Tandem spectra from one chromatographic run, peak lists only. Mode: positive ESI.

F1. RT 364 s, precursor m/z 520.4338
137.105[2] / 149.035[2] / 164.043[2] / 165.063[2] / 167.045[2] / 205.064[2] / 397.237[2] / 423.313[2] / 456.422[2] / 479.337[2] / 502.419[15] / 503.429[3] / 518.346[2] / 520.434[100]

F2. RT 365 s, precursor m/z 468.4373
81.032[3] / 102.059[15] / 109.068[3] / 311.282[64] / 312.287[17] / 328.310[10] / 368.344[100] / 369.347[30] / 370.343[6] / 465.314[4] / 468.435[59]

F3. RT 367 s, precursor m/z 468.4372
102.058[16] / 109.069[4] / 133.075[4] / 165.069[3] / 311.282[69] / 312.284[15] / 328.310[14] / 368.343[100] / 369.346[32] / 468.437[57]

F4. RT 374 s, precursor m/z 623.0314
289.930[6] / 331.943[10] / 351.950[9] / 393.963[19] / 413.969[11] / 415.966[13] / 455.982[18] / 457.979[6] / 475.989[20] / 477.985[34] / 540.004[86] / 541.004[8] / 558.015[28] / 623.032[100]

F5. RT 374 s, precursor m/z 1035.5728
259.153[27] / 401.281[19] / 489.208[22] / 545.268[15] / 561.266[24] / 593.274[83] / 594.282[36] / 732.424[14] / 969.578[42] / 970.583[36] / 971.576[14] / 1002.575[65] / 1003.578[39] / 1035.570[100]

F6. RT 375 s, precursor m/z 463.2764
105.038[1] / 109.070[1] / 131.020[2] / 135.089[1] / 159.092[2] / 165.066[2] / 171.094[1] / 191.084[1] / 355.215[34] / 356.216[10] / 357.221[1] / 373.222[1] / 461.321[1] / 463.277[100]

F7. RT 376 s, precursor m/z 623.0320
289.929[6] / 331.943[11] / 351.951[8] / 393.962[23] / 413.970[14] / 415.965[12] / 455.982[19] / 457.978[6] / 475.990[21] / 477.985[39] / 540.004[94] / 541.008[12] / 558.014[32] / 623.032[100]

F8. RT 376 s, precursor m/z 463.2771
107.056[1] / 131.018[1] / 133.072[1] / 159.092[1] / 161.109[2] / 165.066[2] / 299.048[1] / 355.215[40] / 356.216[11] / 357.221[1] / 373.228[2] / 415.346[2] / 461.349[1] / 463.277[100]

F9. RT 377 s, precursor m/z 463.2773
121.071[1] / 123.088[1] / 147.090[1] / 151.123[1] / 159.093[1] / 165.066[2] / 299.046[2] / 355.214[41] / 356.218[10] / 357.217[2] / 373.224[2] / 419.348[1] / 445.317[1] / 463.277[100]

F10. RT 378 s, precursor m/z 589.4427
319.214[24] / 320.218[3] / 460.222[7] / 461.228[9] / 473.228[4] / 487.248[5] / 492.248[3] / 505.222[4] / 531.236[43] / 532.242[15] / 533.253[100] / 534.256[20] / 565.279[5] / 589.442[44]

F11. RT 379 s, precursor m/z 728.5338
167.120[25] / 184.051[41] / 243.194[24] / 259.189[23] / 260.222[66] / 261.205[23] / 276.218[100] / 278.233[25] / 294.228[29] / 514.460[39] / 530.455[27] / 532.466[33] / 548.467[54] / 549.469[32]

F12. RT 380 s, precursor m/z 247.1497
83.024[8] / 107.029[13] / 124.057[100] / 125.062[5] / 148.060[35] / 149.062[6] / 165.090[11]

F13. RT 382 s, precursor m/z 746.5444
145.073[25] / 184.050[39] / 260.222[91] / 272.244[100] / 274.239[47] / 275.224[64] / 276.223[32] / 278.235[28] / 292.250[52] / 514.456[44] / 532.470[42] / 546.486[54] / 564.500[35] / 575.504[26]

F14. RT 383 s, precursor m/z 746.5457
184.052[39] / 231.192[25] / 243.192[23] / 260.222[100] / 261.211[44] / 272.243[58] / 275.222[27] / 276.218[27] / 278.233[43] / 292.250[29] / 514.462[50] / 532.471[42] / 546.489[26] / 575.507[23]

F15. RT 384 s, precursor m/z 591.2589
473.229[2] / 485.228[2] / 486.208[1] / 487.244[2] / 515.241[3] / 516.243[1] / 531.234[11] / 532.237[4] / 533.250[14] / 534.254[4] / 559.234[5] / 560.240[2] / 589.433[2] / 591.259[100]

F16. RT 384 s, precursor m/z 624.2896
393.963[3] / 455.982[3] / 475.989[3] / 477.985[5] / 540.004[12] / 545.252[13] / 546.256[4] / 558.015[4] / 573.249[4] / 605.275[10] / 606.280[4] / 622.029[100] / 624.288[4]

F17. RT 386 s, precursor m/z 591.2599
459.213[2] / 461.224[1] / 473.228[2] / 485.230[2] / 487.245[2] / 505.216[2] / 515.243[3] / 531.236[10] / 532.241[5] / 533.253[14] / 534.252[4] / 547.268[2] / 559.231[3] / 591.260[100]

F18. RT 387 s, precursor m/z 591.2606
460.218[2] / 461.227[3] / 488.250[2] / 515.244[2] / 518.226[2] / 531.235[11] / 532.242[3] / 533.253[15] / 534.253[5] / 547.267[2] / 559.237[2] / 588.426[2] / 589.430[3] / 591.259[100]

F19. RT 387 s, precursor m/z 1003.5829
195.040[9] / 259.154[24] / 260.158[12] / 529.277[11] / 694.372[18] / 733.430[8] / 734.438[9] / 937.585[33] / 938.592[20] / 970.582[70] / 971.587[44] / 972.587[16] / 1001.564[13] / 1003.581[100]

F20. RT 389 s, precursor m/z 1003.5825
259.154[28] / 260.157[14] / 443.237[15] / 515.256[11] / 529.274[14] / 677.369[12] / 694.374[17] / 734.439[15] / 937.589[37] / 938.593[25] / 970.583[76] / 971.586[55] / 972.591[21] / 1003.582[100]

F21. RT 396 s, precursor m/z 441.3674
109.068[6] / 123.087[8] / 133.075[7] / 135.088[6] / 145.073[6] / 149.106[9] / 177.141[7] / 189.141[6] / 191.156[9] / 215.159[7] / 287.223[10] / 381.344[8] / 423.357[7] / 441.367[100]

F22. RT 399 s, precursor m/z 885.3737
91.019[10] / 119.055[74] / 377.047[12] / 495.126[9] / 571.159[10] / 575.266[20] / 649.215[31] / 689.246[31] / 690.247[11] / 767.293[54] / 768.297[31] / 807.328[40] / 808.328[23] / 885.373[100]

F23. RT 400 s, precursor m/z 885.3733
91.019[13] / 119.055[100] / 455.097[12] / 515.242[20] / 575.263[55] / 576.269[16] / 649.211[28] / 689.244[43] / 690.248[18] / 767.291[69] / 768.300[23] / 807.323[40] / 808.331[26] / 885.373[91]

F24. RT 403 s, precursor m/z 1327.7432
259.154[27] / 260.159[13] / 561.221[9] / 781.384[11] / 853.441[14] / 1228.747[11] / 1229.754[11] / 1261.747[21] / 1262.757[24] / 1263.758[12] / 1294.747[40] / 1295.743[48] / 1296.747[22] / 1327.741[100]

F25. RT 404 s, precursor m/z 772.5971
184.051[19] / 257.211[20] / 274.237[25] / 275.222[61] / 280.249[11] / 292.251[55] / 300.277[100] / 301.282[26] / 310.260[13] / 556.510[13] / 574.518[42] / 575.521[21] / 592.531[38] / 593.527[14]

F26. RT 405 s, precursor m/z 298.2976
71.046[6] / 81.034[6] / 283.017[6] / 298.298[100]

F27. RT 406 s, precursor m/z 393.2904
95.050[9] / 105.038[5] / 109.070[9] / 121.071[5] / 145.075[7] / 147.089[6] / 148.997[100] / 149.104[5] / 150.000[13] / 159.092[8] / 161.108[7] / 163.125[5] / 171.094[5] / 393.289[45]

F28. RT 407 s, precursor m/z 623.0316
289.930[6] / 331.943[14] / 351.951[11] / 393.963[24] / 413.969[15] / 415.965[15] / 455.983[20] / 457.978[7] / 475.989[24] / 477.985[36] / 540.003[97] / 541.006[10] / 558.015[33] / 623.032[100]

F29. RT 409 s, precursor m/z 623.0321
289.930[6] / 331.943[9] / 351.950[6] / 393.963[18] / 413.970[11] / 415.965[10] / 455.982[15] / 457.979[5] / 475.988[19] / 477.984[31] / 540.004[85] / 541.005[9] / 558.015[28] / 623.031[100]

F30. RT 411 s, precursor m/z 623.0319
289.929[6] / 331.943[8] / 351.951[5] / 353.946[5] / 393.963[17] / 413.970[12] / 415.965[12] / 455.983[16] / 475.990[17] / 477.985[35] / 540.004[87] / 541.008[9] / 558.015[27] / 623.032[100]

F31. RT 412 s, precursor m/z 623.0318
289.930[5] / 331.944[10] / 351.951[7] / 393.963[22] / 413.970[10] / 415.966[10] / 455.984[15] / 457.980[5] / 475.989[18] / 477.985[34] / 540.004[89] / 541.007[9] / 558.016[28] / 623.032[100]

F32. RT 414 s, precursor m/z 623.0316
289.929[6] / 331.941[10] / 351.948[8] / 393.963[20] / 413.970[12] / 415.965[10] / 455.982[18] / 457.977[5] / 475.989[19] / 477.985[31] / 540.003[87] / 541.006[10] / 558.014[29] / 623.031[100]

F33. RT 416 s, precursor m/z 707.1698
184.050[5] / 223.044[9] / 284.997[7] / 285.997[5] / 299.049[4] / 301.047[5] / 355.060[13] / 356.060[7] / 357.057[15] / 359.019[6] / 361.016[7] / 373.092[5] / 431.082[6] / 707.171[100]

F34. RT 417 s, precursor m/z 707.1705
184.053[4] / 223.043[8] / 225.042[5] / 299.049[7] / 300.048[6] / 301.045[5] / 355.059[13] / 356.060[13] / 357.060[16] / 358.059[5] / 359.019[5] / 360.017[5] / 361.020[4] / 707.169[100]

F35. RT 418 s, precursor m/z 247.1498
107.027[7] / 124.057[100] / 148.060[22] / 165.088[10] / 189.095[4]

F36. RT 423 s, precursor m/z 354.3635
116.075[3] / 133.074[2] / 172.146[3] / 284.281[46] / 285.285[7] / 312.313[4] / 313.313[3] / 354.364[100]

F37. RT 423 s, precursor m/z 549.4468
293.195[33] / 294.198[5] / 493.995[1] / 546.492[1] / 547.264[1] / 547.433[2] / 549.446[100]

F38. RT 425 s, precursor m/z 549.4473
293.196[39] / 294.199[7] / 549.447[100]

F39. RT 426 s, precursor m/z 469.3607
189.032[5] / 212.217[12] / 296.318[5] / 466.434[5] / 467.244[7] / 467.339[15] / 467.385[7] / 467.445[8] / 469.360[100]

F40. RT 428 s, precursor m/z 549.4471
293.195[35] / 294.199[6] / 547.428[2] / 549.447[100]

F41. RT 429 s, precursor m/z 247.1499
107.029[13] / 124.057[100] / 125.061[8] / 148.061[27] / 165.089[4] / 189.091[3]

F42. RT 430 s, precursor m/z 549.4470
105.036[5] / 109.067[6] / 165.028[6] / 179.123[6] / 291.177[13] / 293.194[25] / 298.335[6] / 493.996[6] / 546.473[4] / 547.430[71] / 549.445[100]

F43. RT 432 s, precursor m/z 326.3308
74.020[5] / 135.052[4] / 256.248[4] / 284.323[5] / 326.331[100]

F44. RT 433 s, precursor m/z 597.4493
311.284[5] / 312.312[4] / 338.331[3] / 340.347[3] / 443.347[4] / 487.376[6] / 497.277[3] / 534.253[3] / 594.280[8] / 595.287[4] / 595.352[2] / 595.464[2] / 595.590[2] / 597.448[100]

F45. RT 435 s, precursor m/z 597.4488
147.091[4] / 311.282[9] / 312.321[5] / 340.349[4] / 411.352[7] / 412.361[3] / 443.338[4] / 487.373[7] / 497.277[14] / 498.278[6] / 594.270[17] / 595.277[9] / 595.516[4] / 597.448[100]

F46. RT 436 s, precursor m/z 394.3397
93.035[1] / 95.051[1] / 105.036[1] / 109.068[1] / 119.055[1] / 133.071[1] / 134.067[14] / 135.075[1] / 227.161[1] / 268.170[1] / 322.241[4] / 323.248[3] / 324.258[1] / 394.339[100]

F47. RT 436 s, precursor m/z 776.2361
223.044[29] / 284.996[18] / 297.069[10] / 299.050[41] / 300.049[11] / 355.059[100] / 356.059[39] / 357.059[14] / 359.019[39] / 360.022[10] / 371.091[32] / 372.092[10] / 373.085[11] / 429.083[16]

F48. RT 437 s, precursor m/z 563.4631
266.103[10] / 281.282[5] / 282.264[26] / 283.268[3] / 293.195[22] / 294.198[5] / 299.289[4] / 309.314[4] / 310.299[30] / 311.304[4] / 327.325[5] / 561.396[6] / 561.452[6] / 563.463[100]

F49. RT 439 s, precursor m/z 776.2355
223.046[36] / 225.026[12] / 281.037[14] / 284.996[36] / 299.048[46] / 300.049[13] / 355.060[100] / 356.061[40] / 357.056[20] / 359.021[36] / 360.019[20] / 361.019[13] / 371.090[35] / 429.084[26]

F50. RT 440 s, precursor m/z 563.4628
265.095[20] / 266.101[24] / 267.104[10] / 281.279[11] / 282.266[30] / 283.264[13] / 293.197[29] / 299.292[12] / 310.298[51] / 311.300[8] / 429.322[11] / 561.401[11] / 561.450[21] / 563.463[100]

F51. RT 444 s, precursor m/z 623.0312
331.942[13] / 351.950[8] / 353.946[6] / 393.963[24] / 413.970[15] / 415.966[14] / 455.982[19] / 457.978[7] / 475.990[22] / 477.985[36] / 540.003[98] / 541.006[11] / 558.014[29] / 623.031[100]

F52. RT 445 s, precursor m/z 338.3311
81.035[23] / 83.048[41] / 93.035[53] / 95.051[28] / 97.030[24] / 97.068[31] / 107.054[43] / 114.061[25] / 123.085[25] / 135.088[36] / 139.084[26] / 205.177[24] / 256.249[100] / 338.328[40]

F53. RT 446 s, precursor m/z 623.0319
289.931[7] / 331.942[11] / 351.950[9] / 393.963[23] / 413.969[13] / 415.966[13] / 455.982[19] / 457.978[6] / 475.989[21] / 477.985[39] / 540.004[93] / 541.006[10] / 558.015[31] / 623.032[100]

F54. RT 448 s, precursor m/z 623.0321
289.930[6] / 331.943[12] / 351.950[9] / 353.944[5] / 393.963[22] / 413.969[14] / 415.966[12] / 455.982[18] / 475.989[21] / 477.985[38] / 540.004[95] / 541.007[11] / 558.015[29] / 623.032[100]

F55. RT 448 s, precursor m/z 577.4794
142.913[1] / 207.118[1] / 240.085[1] / 293.146[1] / 293.195[29] / 294.200[5] / 307.245[1] / 321.230[1] / 575.408[1] / 575.473[2] / 577.479[100]

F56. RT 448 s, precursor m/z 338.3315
69.031[22] / 83.051[28] / 97.066[30] / 111.084[23] / 121.069[25] / 128.077[21] / 135.089[54] / 153.101[23] / 256.248[100] / 257.248[23] / 296.312[33] / 336.183[36] / 336.259[22] / 338.333[50]

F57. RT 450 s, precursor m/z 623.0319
289.931[6] / 331.943[10] / 351.950[7] / 393.963[17] / 413.970[13] / 415.965[14] / 455.982[19] / 457.981[5] / 475.988[19] / 477.985[32] / 540.004[90] / 541.006[12] / 558.017[29] / 623.031[100]

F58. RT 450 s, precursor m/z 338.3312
69.030[22] / 71.047[23] / 95.051[33] / 97.068[40] / 100.041[40] / 107.054[30] / 109.068[35] / 114.061[30] / 121.069[31] / 135.067[26] / 135.087[23] / 139.085[35] / 256.249[100] / 338.334[46]

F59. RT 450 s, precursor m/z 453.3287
135.090[4] / 187.014[100] / 188.017[17] / 205.023[5] / 208.087[4] / 237.094[5] / 251.105[4] / 347.198[4] / 451.406[5] / 453.332[11]

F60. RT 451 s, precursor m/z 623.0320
289.930[6] / 331.943[12] / 351.950[7] / 393.963[22] / 413.970[13] / 415.965[14] / 455.982[17] / 457.978[5] / 475.989[21] / 477.986[37] / 540.003[89] / 541.006[13] / 558.014[32] / 623.032[100]

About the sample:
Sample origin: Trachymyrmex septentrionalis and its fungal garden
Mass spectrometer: impact HD
Study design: Extracts of Trachymyrmex septentrionalis fungus gardens were collected on sampling trips in New Jersey (2017) and North Carolina (2019) and profiled by LC-MS/MS. The design is observational, comparing sampling region and garden chamber, with blanks, QC and standards included.
Chamber: bottom
Latitude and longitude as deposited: 34.92 N, 79.35 W
Material: fungus garden
Extract: dichloromethane:methanol 2:1
Title: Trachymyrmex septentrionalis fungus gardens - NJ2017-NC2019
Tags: Trachymyrmex septentrionalis, Fungus garden, Fungus-growing ants
MassIVE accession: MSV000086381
